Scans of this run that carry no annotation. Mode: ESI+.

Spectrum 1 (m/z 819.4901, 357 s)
```
* 146.9856: 190
* 243.1997: 122
* 272.9546: 112
* 321.1469: 330
* 323.1379: 114
* 357.9524: 117
* 404.3568: 117
* 418.2944: 127
* 421.2287: 999
* 422.0723: 130
* 422.2406: 213
* 423.2589: 96
* 424.2299: 114
* 476.0677: 96
```

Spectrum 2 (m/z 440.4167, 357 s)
```
* 102.0911: 299
* 102.1143: 110
* 107.0847: 90
* 150.0404: 91
* 184.1702: 98
* 283.2631: 802
* 284.2688: 283
* 300.2897: 154
* 301.2847: 90
* 314.0508: 98
* 340.3218: 999
* 341.3224: 202
* 366.3721: 117
* 440.4111: 216
```

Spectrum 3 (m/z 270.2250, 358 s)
```
* 67.0909: 280
* 115.0541: 327
* 117.9650: 251
* 120.0821: 269
* 156.0777: 263
* 158.0657: 245
* 171.1066: 415
* 172.1016: 222
* 183.1024: 310
* 185.1198: 234
* 189.0699: 216
* 215.0914: 345
* 254.2098: 263
* 270.2229: 999
```

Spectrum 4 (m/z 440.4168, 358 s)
```
* 102.0915: 279
* 116.1069: 42
* 123.1165: 80
* 147.1219: 56
* 283.2625: 999
* 284.2678: 151
* 300.2878: 80
* 340.3201: 696
* 340.7963: 42
* 341.3201: 140
* 366.3347: 54
```

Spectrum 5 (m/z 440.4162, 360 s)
```
* 102.0905: 183
* 102.1142: 77
* 103.0964: 88
* 109.1043: 80
* 123.1175: 131
* 128.1070: 90
* 239.2355: 98
* 280.9132: 82
* 283.2605: 999
* 284.2646: 168
* 340.3182: 701
* 341.3197: 196
* 342.3292: 109
* 435.1832: 80
```

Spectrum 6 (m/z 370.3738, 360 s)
```
* 75.9017: 114
* 100.1129: 362
* 107.0414: 104
* 135.1207: 111
* 142.1579: 999
* 143.1636: 365
* 147.0494: 125
* 157.1611: 109
* 160.9209: 107
* 196.1015: 135
* 202.1846: 213
* 203.1993: 107
* 214.9191: 111
* 243.0041: 125
```

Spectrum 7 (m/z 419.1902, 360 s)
```
* 121.0896: 921
* 208.9707: 745
* 217.1306: 725
* 242.1702: 646
* 263.0466: 646
* 263.1919: 999
* 337.3475: 745
* 341.1931: 725
* 351.7212: 823
* 357.6510: 784
* 368.1989: 921
* 373.2804: 921
* 393.1768: 862
* 401.1532: 725
```

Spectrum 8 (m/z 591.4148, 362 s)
```
* 167.0658: 242
* 189.1739: 340
* 278.8756: 274
* 283.8297: 300
* 318.8695: 222
* 331.2090: 307
* 377.4606: 300
* 435.3662: 248
* 444.9490: 313
* 540.0717: 229
* 547.1064: 242
* 563.8758: 248
* 578.0524: 242
* 591.4107: 999
```

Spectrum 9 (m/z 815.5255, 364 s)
```
* 125.0150: 921
* 246.1105: 764
* 269.0231: 608
* 291.1492: 823
* 304.1277: 646
* 315.9902: 843
* 456.7819: 666
* 513.6728: 784
* 527.4590: 725
* 543.0499: 745
* 596.7098: 901
* 654.3781: 921
* 687.4621: 646
* 766.3736: 999
```

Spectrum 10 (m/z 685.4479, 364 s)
```
* 140.0771: 195
* 170.0970: 182
* 232.0876: 178
* 261.1168: 231
* 261.8055: 209
* 279.8237: 178
* 315.1876: 195
* 354.3017: 209
* 371.1589: 315
* 381.8661: 209
* 501.1289: 209
* 521.5789: 195
* 642.4279: 186
* 683.4347: 999
```

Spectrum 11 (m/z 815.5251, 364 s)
```
* 181.9087: 170
* 268.1130: 143
* 282.9586: 153
* 336.1972: 139
* 404.2328: 139
* 420.1813: 153
* 470.2190: 146
* 540.1133: 136
* 542.4100: 187
* 578.2104: 156
* 578.4402: 221
* 593.7041: 143
* 692.8475: 156
* 815.5170: 999
```

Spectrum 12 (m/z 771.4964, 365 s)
```
* 155.0773: 133
* 232.0907: 157
* 243.0539: 124
* 284.2021: 130
* 476.8411: 145
* 507.2515: 164
* 563.7435: 127
* 583.2128: 136
* 651.1288: 136
* 655.5140: 157
* 705.9113: 133
* 728.8704: 133
* 740.0410: 133
* 771.4865: 999
```

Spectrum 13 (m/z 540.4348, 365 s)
```
* 72.0522: 91
* 101.9957: 79
* 102.0916: 427
* 123.1177: 218
* 128.1035: 160
* 267.0583: 88
* 283.2641: 877
* 284.2701: 316
* 339.9373: 76
* 340.3191: 999
* 341.3226: 279
* 366.3317: 148
* 422.4037: 165
* 451.8695: 76
```

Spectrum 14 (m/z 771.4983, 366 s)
```
* 128.9578: 423
* 208.9019: 432
* 257.1409: 403
* 283.1128: 403
* 347.2530: 471
* 352.8348: 403
* 419.2312: 442
* 425.2022: 442
* 446.6722: 442
* 448.9845: 413
* 481.6514: 442
* 594.8542: 461
* 685.3517: 999
* 769.4845: 442
```

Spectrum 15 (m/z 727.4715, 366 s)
```
* 101.0072: 255
* 199.1019: 267
* 245.9076: 358
* 251.2389: 267
* 363.3993: 261
* 371.1551: 250
* 398.8091: 284
* 419.2151: 255
* 463.2570: 255
* 666.3411: 329
* 685.4323: 999
* 686.4515: 329
* 711.0609: 267
* 723.9678: 250
```

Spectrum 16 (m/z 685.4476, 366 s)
```
* 158.0608: 105
* 214.1119: 94
* 215.0945: 94
* 215.1237: 111
* 243.1233: 96
* 279.0486: 92
* 301.1467: 109
* 361.7658: 102
* 380.2267: 92
* 383.1820: 100
* 568.1613: 94
* 578.4547: 128
* 683.4310: 999
* 683.5540: 94
```

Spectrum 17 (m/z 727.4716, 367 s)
```
* 129.8657: 58
* 165.9641: 50
* 171.0693: 55
* 299.0125: 50
* 315.1806: 53
* 317.1093: 56
* 321.1161: 68
* 641.3270: 64
* 666.3256: 53
* 685.4375: 104
* 686.4311: 74
* 687.4205: 57
* 716.8734: 55
* 727.4619: 999
```

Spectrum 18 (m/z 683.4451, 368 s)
```
* 104.9902: 648
* 155.0592: 662
* 213.0357: 716
* 215.0797: 621
* 321.2125: 675
* 331.1679: 648
* 419.2198: 999
* 459.8071: 648
* 461.1482: 716
* 510.7495: 716
* 593.5345: 662
* 597.3309: 972
* 669.3911: 648
* 670.5090: 675
```

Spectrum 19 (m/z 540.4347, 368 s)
```
* 123.1218: 243
* 158.9327: 265
* 159.1159: 232
* 215.9067: 287
* 257.8435: 260
* 277.7302: 254
* 283.2612: 607
* 302.1284: 254
* 324.0975: 248
* 328.0004: 243
* 337.0737: 348
* 340.3243: 999
* 341.3140: 243
* 415.2634: 243
```

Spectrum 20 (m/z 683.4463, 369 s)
```
* 127.0393: 495
* 169.0820: 514
* 250.1673: 476
* 257.1295: 504
* 270.2584: 514
* 301.1465: 495
* 391.1991: 504
* 435.2374: 542
* 439.2018: 666
* 440.1989: 761
* 544.1727: 466
* 597.3210: 999
* 655.4526: 571
* 664.4719: 514
```

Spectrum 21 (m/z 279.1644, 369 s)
```
* 95.0837: 48
* 99.9060: 42
* 121.0283: 207
* 148.8260: 41
* 149.0237: 999
* 150.0284: 134
* 158.0882: 49
* 159.0380: 43
* 165.8999: 42
* 176.0245: 44
* 178.0318: 45
* 230.8914: 41
```

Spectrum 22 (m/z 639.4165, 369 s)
```
* 171.0666: 451
* 199.0953: 490
* 268.3249: 480
* 287.1691: 519
* 301.1343: 686
* 315.1875: 666
* 360.1133: 500
* 375.2222: 490
* 419.2179: 705
* 442.1155: 519
* 487.1222: 509
* 553.2928: 999
* 560.7655: 519
* 631.6725: 490
```

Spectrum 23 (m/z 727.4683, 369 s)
```
* 188.0668: 223
* 199.1008: 218
* 288.9120: 218
* 331.1980: 309
* 375.1094: 249
* 424.9721: 218
* 482.5207: 289
* 682.3574: 223
* 685.4320: 943
* 686.3793: 243
* 686.4404: 583
* 687.4236: 259
* 723.0786: 238
* 727.4593: 999
```

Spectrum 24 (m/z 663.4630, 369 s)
```
* 145.1777: 144
* 251.0519: 150
* 327.0786: 220
* 383.1371: 309
* 384.1525: 171
* 385.1765: 168
* 439.2021: 999
* 440.2056: 177
* 495.2640: 724
* 496.2639: 186
* 496.3092: 168
* 551.3265: 663
* 552.3248: 171
* 607.3775: 351
```

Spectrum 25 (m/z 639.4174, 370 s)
```
* 127.0344: 386
* 155.0669: 999
* 170.0874: 406
* 186.0856: 324
* 199.0917: 340
* 215.0882: 445
* 259.1100: 328
* 271.1480: 371
* 287.1477: 254
* 351.9488: 250
* 391.1977: 324
* 419.2273: 301
* 553.2963: 609
* 554.3030: 488
```

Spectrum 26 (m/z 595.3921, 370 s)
```
* 97.9855: 270
* 111.0504: 270
* 141.0522: 276
* 170.0862: 287
* 185.0763: 309
* 199.0943: 403
* 227.1264: 298
* 245.1526: 270
* 287.1496: 293
* 321.8259: 270
* 440.3509: 304
* 492.4426: 293
* 509.2688: 999
* 510.2708: 972
```

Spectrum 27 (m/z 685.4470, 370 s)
```
* 71.9068: 264
* 101.0210: 231
* 159.1132: 222
* 197.9649: 207
* 224.0266: 240
* 271.1030: 203
* 274.1625: 240
* 330.1337: 203
* 340.3112: 240
* 419.2173: 207
* 513.0815: 217
* 591.9202: 226
* 608.5327: 217
* 683.4287: 999
```

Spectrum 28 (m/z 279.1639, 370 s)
```
* 92.9378: 183
* 121.0257: 152
* 135.0721: 134
* 138.0304: 145
* 145.0194: 131
* 149.0228: 999
* 150.0232: 303
* 201.1052: 176
* 212.0199: 158
* 223.1546: 165
* 245.1183: 110
* 252.1353: 127
* 254.0636: 131
* 275.0926: 148
```

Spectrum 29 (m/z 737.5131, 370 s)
```
* 60.0078: 802
* 119.1308: 552
* 163.9267: 776
* 183.0430: 999
* 310.9860: 526
* 369.2039: 526
* 376.8921: 526
* 407.1387: 723
* 457.1856: 552
* 461.2160: 526
* 505.2403: 565
* 521.6284: 526
* 526.3848: 539
* 626.2663: 552
```

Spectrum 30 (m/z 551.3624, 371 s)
```
* 136.8940: 63
* 139.0002: 67
* 161.0977: 71
* 169.1041: 64
* 254.2064: 79
* 267.9987: 61
* 301.1449: 113
* 302.1764: 61
* 321.9294: 64
* 352.1654: 82
* 472.4740: 74
* 492.1026: 70
* 499.2989: 75
* 551.3544: 999
```

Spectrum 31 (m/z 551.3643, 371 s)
```
* 111.0411: 393
* 120.0907: 401
* 188.0612: 401
* 205.1131: 440
* 215.0810: 504
* 287.1419: 480
* 351.0645: 480
* 354.8485: 401
* 356.9587: 417
* 436.7997: 456
* 465.2405: 999
* 466.2470: 496
* 479.2035: 401
* 506.8701: 409
```

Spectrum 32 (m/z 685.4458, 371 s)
```
* 177.1140: 97
* 199.1035: 110
* 233.8707: 97
* 287.1621: 78
* 358.2007: 84
* 364.9408: 93
* 399.2101: 93
* 419.1856: 143
* 441.2175: 86
* 518.9363: 80
* 677.3594: 99
* 682.8093: 82
* 683.4327: 357
* 685.4371: 999
```

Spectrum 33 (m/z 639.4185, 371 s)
```
* 140.0911: 978
* 188.0721: 856
* 218.8673: 836
* 225.0944: 897
* 303.2569: 917
* 315.0884: 876
* 331.1689: 856
* 337.8228: 999
* 337.9362: 856
* 363.2015: 856
* 374.9935: 836
* 447.8334: 958
* 509.1489: 897
* 592.0074: 917
```

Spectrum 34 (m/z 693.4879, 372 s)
```
* 249.9185: 784
* 267.9662: 940
* 275.2379: 784
* 295.2589: 803
* 321.9688: 725
* 385.3703: 940
* 415.8553: 843
* 444.8144: 862
* 458.3013: 999
* 485.0770: 940
* 505.5580: 784
* 525.3124: 999
* 565.0575: 920
* 603.0805: 901
```

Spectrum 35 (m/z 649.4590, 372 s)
```
* 176.9816: 33
* 205.1331: 36
* 226.9465: 36
* 278.1712: 37
* 320.0432: 34
* 416.7487: 39
* 419.8179: 43
* 474.1758: 49
* 481.2615: 37
* 530.3926: 40
* 531.0895: 36
* 563.3792: 35
* 644.8864: 35
* 649.4496: 999
```

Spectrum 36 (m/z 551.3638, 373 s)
```
* 111.0406: 393
* 115.9618: 272
* 155.0701: 592
* 156.0728: 291
* 171.0666: 524
* 199.0912: 660
* 207.0331: 286
* 227.1205: 315
* 243.1230: 407
* 259.1095: 378
* 261.1777: 267
* 337.2634: 349
* 425.2149: 708
* 465.2450: 999
```

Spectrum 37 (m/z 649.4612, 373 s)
```
* 234.8914: 872
* 287.1318: 729
* 394.8795: 682
* 408.1394: 682
* 417.7855: 729
* 419.3002: 713
* 422.0802: 682
* 435.0628: 713
* 453.7113: 824
* 471.2939: 698
* 561.3639: 967
* 592.6566: 999
* 597.7161: 698
* 646.3429: 698
```

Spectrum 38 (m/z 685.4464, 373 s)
```
* 226.9555: 451
* 228.1294: 338
* 291.2236: 322
* 361.3151: 387
* 413.8123: 346
* 419.1698: 387
* 482.8003: 459
* 483.1153: 338
* 514.1823: 354
* 547.2876: 403
* 638.3980: 362
* 657.4870: 362
* 683.4310: 999
* 683.5401: 346
```

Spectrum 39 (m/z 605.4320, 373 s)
```
* 155.0722: 582
* 176.0694: 632
* 315.1981: 999
* 356.2634: 734
* 382.0020: 734
* 385.1502: 645
* 396.2571: 506
* 411.3059: 607
* 437.2533: 759
* 489.3824: 557
* 493.9014: 506
* 508.3499: 506
* 550.9721: 544
* 595.5527: 493
```

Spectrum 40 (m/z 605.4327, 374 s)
```
* 157.1011: 410
* 172.0648: 400
* 250.9451: 420
* 260.9492: 450
* 270.2286: 410
* 315.1948: 999
* 316.2047: 510
* 350.1736: 480
* 370.9305: 500
* 407.3675: 450
* 419.6545: 429
* 526.4896: 440
* 559.1954: 410
* 602.5915: 410
```

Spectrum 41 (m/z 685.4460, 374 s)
```
* 133.0625: 407
* 133.9801: 475
* 229.9244: 427
* 289.1722: 427
* 346.8964: 398
* 357.9782: 417
* 443.2791: 417
* 453.8254: 398
* 482.2229: 417
* 483.2374: 495
* 486.1688: 407
* 532.1860: 504
* 683.3890: 417
* 683.4415: 999
```

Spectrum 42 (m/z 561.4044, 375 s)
```
* 266.2193: 704
* 284.9067: 884
* 310.6770: 672
* 346.2591: 688
* 376.9344: 704
* 393.2066: 655
* 405.1451: 672
* 455.9521: 622
* 491.3257: 720
* 499.4010: 999
* 504.1982: 819
* 512.0944: 622
* 528.2630: 836
* 559.3587: 720
```

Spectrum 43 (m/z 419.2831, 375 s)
```
* 116.8478: 596
* 170.0864: 718
* 189.2010: 999
* 207.9963: 771
* 215.9502: 614
* 253.0778: 806
* 289.1486: 911
* 293.1336: 876
* 309.1389: 578
* 340.2339: 911
* 354.1850: 824
* 377.1783: 771
* 378.1913: 911
* 413.7837: 842
```

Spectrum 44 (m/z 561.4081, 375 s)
```
* 124.0752: 796
* 173.0059: 728
* 194.8658: 779
* 240.0160: 999
* 250.1795: 779
* 301.2083: 745
* 326.2251: 660
* 393.1939: 660
* 416.0661: 660
* 443.2036: 762
* 454.3936: 846
* 469.2562: 711
* 478.7849: 779
* 539.5760: 779
```

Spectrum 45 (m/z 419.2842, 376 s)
```
* 120.0819: 806
* 184.0757: 596
* 198.8029: 999
* 203.1140: 683
* 237.1049: 613
* 253.8985: 718
* 257.8909: 718
* 293.1393: 613
* 295.2211: 859
* 296.9094: 788
* 330.8608: 806
* 371.2448: 946
* 394.0964: 981
* 413.9172: 631
```

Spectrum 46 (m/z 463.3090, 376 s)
```
* 127.0391: 528
* 143.0654: 572
* 159.0855: 516
* 175.0039: 640
* 202.0998: 583
* 215.0882: 999
* 233.9618: 505
* 270.1500: 528
* 340.2045: 561
* 365.1269: 516
* 385.2840: 673
* 401.1687: 628
* 443.1617: 606
* 458.7655: 516
```

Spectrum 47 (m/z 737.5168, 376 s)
```
* 159.0730: 916
* 164.1075: 566
* 182.0909: 699
* 276.0803: 816
* 349.1203: 649
* 352.9126: 999
* 371.1566: 733
* 375.2476: 683
* 398.7765: 716
* 423.7251: 583
* 424.8074: 833
* 439.1945: 649
* 485.9318: 566
* 586.7499: 733
```

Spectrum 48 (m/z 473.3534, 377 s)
```
* 133.0832: 588
* 155.8712: 617
* 175.1514: 676
* 252.8152: 588
* 282.8144: 573
* 315.9332: 661
* 321.2584: 896
* 326.2109: 970
* 343.9778: 646
* 348.8453: 602
* 379.6636: 705
* 383.1502: 749
* 403.2125: 720
* 407.7935: 999
```

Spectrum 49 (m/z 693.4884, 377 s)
```
* 184.9517: 799
* 220.9332: 799
* 257.9198: 844
* 353.2119: 844
* 386.1793: 999
* 401.1848: 866
* 415.0519: 799
* 455.8077: 821
* 494.1002: 821
* 520.0748: 910
* 545.2406: 821
* 554.0689: 932
* 611.7527: 888
* 612.7623: 866
```

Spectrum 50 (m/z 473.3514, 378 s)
```
* 117.0631: 638
* 205.1074: 680
* 214.1465: 721
* 295.2076: 624
* 305.1417: 777
* 305.1730: 860
* 326.0276: 860
* 335.1248: 610
* 341.2334: 693
* 381.2359: 638
* 387.1304: 610
* 403.1956: 999
* 412.7845: 680
* 429.1217: 749
```

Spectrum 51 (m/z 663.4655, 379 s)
```
* 251.0385: 164
* 327.0736: 219
* 343.2769: 170
* 383.1358: 471
* 439.2000: 783
* 495.2647: 999
* 496.2573: 211
* 551.3239: 561
* 552.3344: 424
* 552.9545: 150
* 553.3400: 194
* 554.3393: 219
* 607.3718: 337
* 608.3755: 200
```

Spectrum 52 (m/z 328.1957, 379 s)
```
* 106.9158: 164
* 143.0869: 156
* 147.0799: 250
* 159.0781: 293
* 171.0797: 317
* 172.0875: 215
* 173.0971: 196
* 185.0915: 175
* 198.1042: 226
* 211.0906: 158
* 213.1279: 999
* 215.1412: 177
* 227.1373: 193
* 256.2622: 201
```

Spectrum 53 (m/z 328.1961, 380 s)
```
* 131.0832: 340
* 144.0542: 319
* 147.0770: 345
* 159.0772: 387
* 160.0941: 288
* 161.1987: 282
* 162.9216: 277
* 166.0792: 277
* 171.0786: 999
* 173.0898: 413
* 198.1032: 392
* 213.1263: 868
* 215.1408: 350
* 284.1594: 439
```

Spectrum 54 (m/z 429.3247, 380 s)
```
* 99.9695: 213
* 123.1128: 240
* 137.0920: 240
* 141.9013: 213
* 154.9804: 240
* 196.0736: 251
* 205.0874: 257
* 217.2068: 186
* 264.1742: 207
* 269.2251: 224
* 371.1606: 235
* 373.9573: 213
* 411.6812: 273
* 429.3193: 999
```

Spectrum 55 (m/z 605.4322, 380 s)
```
* 133.0786: 119
* 152.1539: 143
* 159.1182: 128
* 203.1056: 122
* 204.9620: 113
* 245.0217: 110
* 301.0150: 173
* 330.8428: 146
* 371.1471: 107
* 385.0263: 116
* 441.3453: 134
* 443.7738: 113
* 576.4116: 146
* 605.4239: 999
```

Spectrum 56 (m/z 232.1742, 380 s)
```
* 130.9998: 240
* 145.0769: 269
* 146.1192: 240
* 160.1102: 207
* 171.0976: 198
* 176.0957: 264
* 184.1136: 217
* 188.9219: 306
* 192.0782: 198
* 202.1233: 368
* 216.1356: 320
* 217.1446: 848
* 218.1453: 203
* 232.1705: 999
```

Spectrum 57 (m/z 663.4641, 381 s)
```
* 251.0533: 109
* 307.1145: 112
* 327.0759: 235
* 376.1157: 100
* 383.1421: 313
* 439.2004: 371
* 440.2025: 161
* 441.2131: 127
* 495.2649: 999
* 496.2669: 145
* 551.3288: 443
* 552.3221: 203
* 607.3831: 145
* 663.4600: 118
```

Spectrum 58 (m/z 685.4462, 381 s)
```
* 123.0819: 565
* 158.9550: 723
* 166.1613: 565
* 260.1694: 999
* 284.2151: 592
* 389.4520: 565
* 422.3171: 802
* 497.2817: 644
* 549.2072: 749
* 561.8163: 710
* 576.9420: 710
* 600.5364: 592
* 674.4097: 670
* 682.2369: 710
```

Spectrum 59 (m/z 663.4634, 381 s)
```
* 147.1203: 290
* 327.0781: 415
* 328.0806: 256
* 383.1369: 926
* 384.1399: 453
* 439.1969: 619
* 495.2622: 999
* 496.2606: 446
* 496.2678: 304
* 551.3302: 691
* 552.3268: 491
* 553.3498: 245
* 607.3837: 456
* 608.3962: 245
```

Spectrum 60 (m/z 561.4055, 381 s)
```
* 109.1000: 103
* 201.1221: 118
* 202.0857: 116
* 242.8767: 118
* 253.1475: 118
* 306.9836: 145
* 362.1704: 113
* 406.2194: 113
* 425.2917: 100
* 444.0421: 105
* 519.2308: 103
* 552.1824: 105
* 559.2388: 105
* 561.3988: 999
```

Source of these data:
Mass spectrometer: maXis
Run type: standard
Extract: methanol
Dose: 10 µM
Title: NIH Pharmacologically Active Library
